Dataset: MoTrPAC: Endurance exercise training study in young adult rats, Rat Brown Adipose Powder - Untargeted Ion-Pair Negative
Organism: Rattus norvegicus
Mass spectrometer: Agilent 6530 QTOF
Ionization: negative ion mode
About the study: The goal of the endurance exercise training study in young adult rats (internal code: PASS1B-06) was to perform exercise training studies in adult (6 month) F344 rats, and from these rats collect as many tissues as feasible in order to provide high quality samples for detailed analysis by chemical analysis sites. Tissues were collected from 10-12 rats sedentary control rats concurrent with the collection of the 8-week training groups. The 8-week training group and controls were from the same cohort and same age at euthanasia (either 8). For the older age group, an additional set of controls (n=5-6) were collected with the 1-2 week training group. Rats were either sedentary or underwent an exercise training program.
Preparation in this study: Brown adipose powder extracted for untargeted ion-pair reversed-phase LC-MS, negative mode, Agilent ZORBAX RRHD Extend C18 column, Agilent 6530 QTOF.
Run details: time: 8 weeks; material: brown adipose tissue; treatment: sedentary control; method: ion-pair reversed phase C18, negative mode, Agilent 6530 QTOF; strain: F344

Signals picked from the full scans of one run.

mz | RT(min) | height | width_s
558.900 | 11.02 | 1.9e4 | 10
1056.948 | 11.04 | 1.9e4 | 12
612.948 | 11.09 | 1.9e4 | 13
130.944 | 11.22 | 3.2e4 | 13
61.989 | 11.24 | 9.0e5 | 10
326.194 | 11.24 | 4.0e5 | 10
124.984 | 11.24 | 2.7e5 | 10
982.993 | 11.26 | 7.9e5 | 3
980.017 | 11.26 | 3.6e5 | 3
1124.087 | 11.29 | 2.1e4 | 9
1071.176 | 11.31 | 3.6e5 | 7
535.085 | 11.31 | 7.4e4 | 6
1093.157 | 11.32 | 1.1e5 | 8
1115.139 | 11.32 | 3.8e4 | 6
1137.121 | 11.32 | 1.7e4 | 7
1082.167 | 11.32 | 1.6e4 | 6
766.107 | 11.39 | 8.7e5 | 6
788.088 | 11.39 | 1.6e5 | 6
873.064 | 11.39 | 3.3e4 | 7
810.069 | 11.39 | 2.9e4 | 6
517.177 | 11.39 | 1.9e4 | 6
895.046 | 11.41 | 2.3e4 | 7
808.118 | 11.51 | 3.9e4 | 6
372.215 | 11.54 | 1.7e4 | 7
212.979 | 11.69 | 1.6e4 | 5
201.023 | 11.79 | 2.3e4 | 5
402.298 | 11.80 | 2.6e4 | 7
399.323 | 11.80 | 2.4e4 | 6
217.003 | 12.07 | 1.5e4 | 10
225.927 | 12.09 | 2.6e4 | 20
512.269 | 12.65 | 7.5e4 | 6
514.284 | 12.65 | 2.8e4 | 6
597.247 | 12.65 | 1.8e4 | 6
329.191 | 12.77 | 1.8e4 | 6
356.172 | 13.19 | 3.2e4 | 5
293.176 | 13.19 | 2.5e4 | 5
514.285 | 13.47 | 2.3e5 | 5
599.262 | 13.47 | 5.1e4 | 6
684.239 | 13.47 | 2.2e4 | 6
769.216 | 13.47 | 1.5e4 | 6
473.218 | 13.48 | 3.9e4 | 5
558.328 | 13.48 | 1.8e4 | 5
542.334 | 13.65 | 6.0e4 | 5
539.359 | 13.65 | 3.1e4 | 5
277.181 | 13.68 | 6.2e4 | 5
542.334 | 13.78 | 9.5e5 | 5
539.359 | 13.78 | 5.3e5 | 5
146.966 | 13.78 | 2.7e4 | 105
498.289 | 13.85 | 1.6e4 | 5
982.989 | 13.90 | 1.3e6 | 4
980.015 | 13.90 | 5.1e5 | 4
367.212 | 13.92 | 2.1e4 | 5
59.014 | 13.92 | 2.1e4 | 10
470.262 | 14.00 | 1.7e4 | 18
326.180 | 14.03 | 1.0e5 | 8
470.239 | 14.12 | 2.0e4 | 18
571.828 | 14.15 | 1.5e4 | 29
146.960 | 14.28 | 2.7e4 | 46
265.137 | 14.38 | 8.1e4 | 5
529.331 | 14.38 | 1.6e4 | 4
327.182 | 14.43 | 1.8e4 | 35
297.142 | 14.47 | 3.4e5 | 9
561.336 | 14.47 | 4.1e4 | 9
382.116 | 14.47 | 3.8e4 | 8
467.090 | 14.47 | 2.3e4 | 9
552.065 | 14.47 | 2.2e4 | 9
637.038 | 14.47 | 1.8e4 | 10
205.152 | 14.53 | 2.1e4 | 5
124.979 | 14.57 | 8.3e4 | 46
496.275 | 14.63 | 3.2e4 | 4
651.059 | 14.63 | 2.0e4 | 9
313.161 | 14.65 | 4.5e4 | 10
301.157 | 14.65 | 4.1e4 | 6
361.177 | 14.65 | 4.0e4 | 5
576.363 | 14.65 | 3.4e4 | 10
421.216 | 14.68 | 3.0e4 | 4
311.161 | 14.70 | 8.1e5 | 10
575.358 | 14.70 | 9.6e4 | 10
396.136 | 14.70 | 7.4e4 | 10
481.111 | 14.70 | 3.5e4 | 10
199.166 | 14.70 | 2.3e4 | 5
645.309 | 14.70 | 2.2e4 | 9
619.289 | 14.77 | 3.6e5 | 4
704.267 | 14.77 | 6.0e4 | 5
789.244 | 14.77 | 2.3e4 | 5
874.221 | 14.77 | 1.6e4 | 5
522.303 | 14.78 | 2.6e4 | 6
595.289 | 14.80 | 5.0e4 | 4
544.276 | 14.82 | 2.7e4 | 6
531.274 | 14.83 | 3.2e4 | 5
589.390 | 14.85 | 6.5e4 | 11
410.162 | 14.85 | 4.1e4 | 11
386.237 | 14.85 | 2.2e4 | 5
520.269 | 14.85 | 1.5e4 | 5
325.185 | 14.87 | 5.6e5 | 11
500.279 | 14.87 | 1.3e5 | 5
605.321 | 14.87 | 9.0e4 | 6
293.180 | 14.87 | 4.4e4 | 5
327.192 | 14.87 | 4.1e4 | 13
585.256 | 14.87 | 2.0e4 | 5
603.350 | 14.87 | 1.6e4 | 5
507.273 | 14.88 | 8.5e4 | 5
581.321 | 14.90 | 1.3e5 | 5
578.346 | 14.90 | 6.1e4 | 6
476.278 | 14.90 | 2.8e4 | 5
666.298 | 14.90 | 2.0e4 | 4
844.516 | 14.90 | 1.7e4 | 6
524.279 | 14.93 | 3.7e4 | 5
495.140 | 14.93 | 2.0e4 | 11
629.321 | 14.95 | 3.9e4 | 5
570.301 | 14.95 | 2.3e4 | 6
626.346 | 14.95 | 2.2e4 | 6
621.305 | 14.95 | 1.9e4 | 5
548.319 | 14.96 | 6.9e4 | 6
279.233 | 14.96 | 3.0e4 | 6
868.517 | 14.96 | 1.7e4 | 5
605.321 | 14.98 | 3.1e5 | 5
602.346 | 14.98 | 1.9e5 | 5
500.279 | 14.98 | 1.6e5 | 6
690.299 | 14.98 | 3.3e4 | 5
585.255 | 14.98 | 2.2e4 | 6
1148.652 | 14.98 | 1.6e4 | 4
571.289 | 15.00 | 1.1e5 | 5
718.417 | 15.01 | 3.3e4 | 5
1124.652 | 15.01 | 2.0e4 | 5
578.346 | 15.03 | 2.6e5 | 5
476.278 | 15.03 | 5.3e4 | 6
581.321 | 15.05 | 4.2e5 | 6
666.298 | 15.05 | 4.4e4 | 6
1100.652 | 15.05 | 3.6e4 | 5
836.253 | 15.05 | 2.2e4 | 6
751.276 | 15.05 | 1.9e4 | 6
509.289 | 15.06 | 5.7e4 | 4
362.237 | 15.06 | 4.1e4 | 5
698.287 | 15.08 | 2.5e5 | 5
695.312 | 15.08 | 1.8e5 | 5
339.200 | 15.08 | 1.2e5 | 12
1028.337 | 15.08 | 2.7e4 | 7
337.206 | 15.08 | 1.5e4 | 5
597.305 | 15.10 | 7.7e4 | 5
483.273 | 15.10 | 2.5e4 | 5
526.294 | 15.11 | 1.6e4 | 5
595.385 | 15.13 | 3.3e4 | 6
557.321 | 15.15 | 2.5e5 | 6
554.347 | 15.15 | 1.2e5 | 6
642.299 | 15.15 | 3.4e4 | 6
727.276 | 15.15 | 2.1e4 | 6
812.253 | 15.15 | 2.0e4 | 6
388.253 | 15.16 | 5.3e4 | 5
522.285 | 15.16 | 5.1e4 | 5
509.289 | 15.18 | 8.4e4 | 5
524.319 | 15.23 | 1.7e5 | 6
255.233 | 15.23 | 7.1e4 | 6
546.301 | 15.23 | 5.4e4 | 6
301.218 | 15.23 | 4.9e4 | 5
458.349 | 15.23 | 2.5e4 | 5
607.337 | 15.23 | 2.2e4 | 6
716.256 | 15.23 | 2.1e4 | 5
923.653 | 15.23 | 2.0e4 | 4
461.324 | 15.23 | 1.7e4 | 6
801.233 | 15.23 | 1.5e4 | 6
583.337 | 15.25 | 9.1e4 | 4
580.362 | 15.25 | 5.1e4 | 5
478.294 | 15.25 | 3.6e4 | 5
544.328 | 15.25 | 3.0e4 | 5
1019.651 | 15.26 | 1.7e4 | 5
528.311 | 15.28 | 1.9e4 | 4
277.218 | 15.30 | 1.4e5 | 5
452.279 | 15.30 | 1.2e5 | 6
642.299 | 15.30 | 5.3e4 | 10
772.551 | 15.30 | 4.3e4 | 4
947.611 | 15.30 | 3.2e4 | 5
557.323 | 15.31 | 9.7e5 | 7
554.348 | 15.31 | 9.6e5 | 6
1052.655 | 15.31 | 2.0e5 | 6
722.535 | 15.31 | 7.3e4 | 5
1049.680 | 15.31 | 6.2e4 | 4
1137.631 | 15.31 | 3.7e4 | 7
636.350 | 15.31 | 3.3e4 | 7
639.325 | 15.31 | 3.2e4 | 7
480.309 | 15.31 | 2.1e4 | 8
312.178 | 15.31 | 2.1e4 | 6
227.202 | 15.33 | 2.8e5 | 5
309.205 | 15.33 | 1.7e4 | 5
281.249 | 15.35 | 6.3e4 | 6
1045.667 | 15.35 | 3.2e4 | 5
727.276 | 15.35 | 1.7e4 | 14
550.335 | 15.36 | 9.0e4 | 6
413.291 | 15.36 | 4.7e4 | 5
572.317 | 15.36 | 3.2e4 | 7
484.364 | 15.36 | 2.3e4 | 6
812.254 | 15.36 | 1.8e4 | 16
599.321 | 15.38 | 2.0e4 | 6
59.015 | 15.38 | 2.0e4 | 24
478.294 | 15.40 | 1.9e5 | 5
563.272 | 15.40 | 2.7e4 | 6
528.310 | 15.41 | 2.4e4 | 6
1078.668 | 15.41 | 1.8e4 | 6
1030.352 | 15.41 | 1.6e4 | 9
583.337 | 15.43 | 2.8e5 | 6
